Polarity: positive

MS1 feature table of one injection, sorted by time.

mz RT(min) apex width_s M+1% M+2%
186.121 3.31 1.1e2 4 - -
514.077 3.31 1.1e2 5 - -
894.213 3.31 6.4e1 2 - -
256.104 3.31 5.4e1 2 - -
1414.246 3.31 5.4e1 3 66 -
800.138 3.31 4.9e1 3 - -
532.065 3.31 4.7e1 5 - -
154.123 3.31 3.9e1 4 - -
1491.226 3.32 1.2e2 4 - -
1411.253 3.32 9.1e1 3 - -
190.049 3.32 8.0e1 3 - -
452.117 3.32 6.5e1 4 - -
866.214 3.32 6.0e1 3 - -
1366.216 3.32 5.0e1 3 76 84
943.174 3.32 4.8e1 4 - -
449.064 3.32 4.4e1 5 - -
511.065 3.32 4.3e1 3 - -
922.136 3.32 4.2e1 2 - -
259.125 3.32 1.8e2 5 23 -
918.143 3.32 1.3e2 5 50 68
209.058 3.32 1.0e2 4 - -
817.174 3.32 8.6e1 3 47 -
239.048 3.32 7.0e1 5 - -
873.100 3.32 6.9e1 6 - -
401.100 3.32 6.9e1 5 - -
678.125 3.32 6.4e1 3 - -
367.096 3.32 6.3e1 4 - -
252.965 3.32 5.4e1 6 - -
758.094 3.32 4.6e1 4 - -
875.087 3.32 4.2e1 5 - -
379.985 3.33 8.7e1 3 - -
516.084 3.33 7.7e1 4 - -
756.093 3.33 7.4e1 6 - -
546.026 3.33 5.6e1 4 - -
378.983 3.33 4.6e1 3 - -
189.050 3.33 4.3e1 4 - -
368.103 3.34 5.7e1 4 - -
351.102 3.34 4.6e1 5 - -
713.080 3.34 4.3e1 4 - -
468.075 3.34 4.1e1 4 - -
712.087 3.35 1.2e2 7 - -
502.987 3.35 9.0e1 7 - -
422.021 3.35 8.2e1 5 - -
714.085 3.35 7.2e1 7 - -
667.037 3.35 6.9e1 4 - -
306.016 3.35 5.7e1 5 - -
425.030 3.35 5.5e1 5 - -
373.984 3.35 5.1e1 3 - -
547.028 3.35 4.2e1 4 - -
805.076 3.36 1.1e2 2 - -
850.129 3.36 9.9e1 3 - -
508.982 3.36 8.8e1 7 25 35
354.004 3.36 5.3e1 4 - -
877.130 3.37 8.5e1 2 - -
546.018 3.37 6.9e1 3 - -
161.061 3.37 5.8e1 4 - -
235.986 3.37 4.5e1 2 - -
365.139 3.39 4.5e1 3 - -
140.949 3.40 5.7e1 5 - -
347.125 3.40 4.8e1 2 - -
310.146 3.43 5.9e1 3 - -
112.016 3.43 5.2e1 3 - -
184.984 3.43 1.5e2 6 - -
138.979 3.43 1.1e2 33 - -
140.993 3.43 9.9e1 5 - -
149.935 3.43 6.2e1 5 - -
137.963 3.43 5.7e1 4 - -
141.958 3.45 1.0e2 17 - -
140.952 3.45 7.5e1 8 - -
182.961 3.45 5.5e1 8 - -
399.165 3.45 4.2e1 2 - -
139.989 3.46 5.7e1 8 - -
369.114 3.46 5.3e1 5 - -
130.967 3.46 4.6e1 14 - -
186.969 3.47 1.3e2 8 - -
133.975 3.47 4.8e1 7 - -
457.115 3.48 7.8e1 4 - -
337.137 3.48 7.2e1 4 - -
457.023 3.48 5.8e1 3 - -
114.961 3.48 5.4e1 18 - -
355.101 3.48 1.5e2 3 - -
682.079 3.48 4.4e1 2 - -
667.078 3.49 1.8e2 3 - -
785.671 3.49 1.1e2 2 - -
669.076 3.49 9.5e1 3 - -
810.133 3.49 9.3e1 3 - -
861.129 3.49 6.2e1 3 - -
816.146 3.49 5.6e1 3 - -
860.145 3.49 4.7e1 3 - -
546.050 3.50 1.7e2 4 - -
665.073 3.50 7.2e1 4 41 -
294.028 3.50 5.0e1 4 - -
147.936 3.51 5.8e1 10 - -
207.064 3.53 1.1e2 4 - -
178.990 3.53 4.5e1 8 - -
147.045 3.54 1.5e2 4 - -
353.131 3.54 7.4e1 2 - -
708.107 3.54 1.9e2 3 40 51
713.090 3.54 1.4e2 2 - -
847.132 3.54 1.2e2 3 - -
